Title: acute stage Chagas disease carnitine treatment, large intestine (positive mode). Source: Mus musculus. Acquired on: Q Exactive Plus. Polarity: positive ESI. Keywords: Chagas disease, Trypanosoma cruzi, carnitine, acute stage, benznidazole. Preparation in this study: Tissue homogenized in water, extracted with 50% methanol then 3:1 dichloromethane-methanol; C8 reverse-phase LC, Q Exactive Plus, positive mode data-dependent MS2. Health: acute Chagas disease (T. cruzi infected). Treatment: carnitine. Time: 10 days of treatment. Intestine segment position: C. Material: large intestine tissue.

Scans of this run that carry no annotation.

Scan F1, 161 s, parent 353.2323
TOP, above 50% of base peak: 353.2278 | HIGH, 20-50%: 55.0550, 81.0704, 91.0546, 105.0702, 107.0857 | MID, 5-20%: 67.0549, 71.0861, 93.0702, 95.0858, 101.0601, 119.0856, 145.1010, 159.1169

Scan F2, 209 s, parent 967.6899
TOP, above 50% of base peak: 967.6883 | LOW, below 5%: 139.0734

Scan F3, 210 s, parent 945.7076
TOP, above 50% of base peak: 115.1119, 173.1535 | HIGH, 20-50%: 117.0911 | MID, 5-20%: 101.0964, 115.0753, 174.1567, 175.1328, 231.1946

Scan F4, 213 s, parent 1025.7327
TOP, above 50% of base peak: 1025.7312 | LOW, below 5%: 139.0729, 264.2679, 520.5072

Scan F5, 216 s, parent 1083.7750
TOP, above 50% of base peak: 1083.7726

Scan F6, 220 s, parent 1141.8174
TOP, above 50% of base peak: 1141.8154 | LOW, below 5%: 184.0730

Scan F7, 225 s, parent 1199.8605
TOP, above 50% of base peak: 1199.8588 | LOW, below 5%: 184.0732

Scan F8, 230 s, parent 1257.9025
TOP, above 50% of base peak: 1257.9005

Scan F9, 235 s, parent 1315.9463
TOP, above 50% of base peak: 1315.9437

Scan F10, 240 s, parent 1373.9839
TOP, above 50% of base peak: 1373.9873 | LOW, below 5%: 139.0729

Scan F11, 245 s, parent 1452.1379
TOP, above 50% of base peak: 184.0732 | HIGH, 20-50%: 124.9999 | MID, 5-20%: 718.5731, 734.5683, 1452.1346 | LOW, below 5%: 185.0767, 719.5764

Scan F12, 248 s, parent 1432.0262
TOP, above 50% of base peak: 1432.0231 | MID, 5-20%: 184.0732 | LOW, below 5%: 124.9998

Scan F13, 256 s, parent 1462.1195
TOP, above 50% of base peak: 184.0733 | HIGH, 20-50%: 124.9999 | MID, 5-20%: 760.5829, 761.5867 | LOW, below 5%: 185.0768

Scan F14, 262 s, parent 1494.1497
TOP, above 50% of base peak: 184.0732 | HIGH, 20-50%: 124.9999 | MID, 5-20%: 185.0767, 734.5686, 760.5829, 1494.1459 | LOW, below 5%: 735.5718, 761.5863

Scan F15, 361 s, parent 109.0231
TOP, above 50% of base peak: 77.9993, 87.0045 | MID, 5-20%: 88.0045 | LOW, below 5%: 86.0067, 96.0096
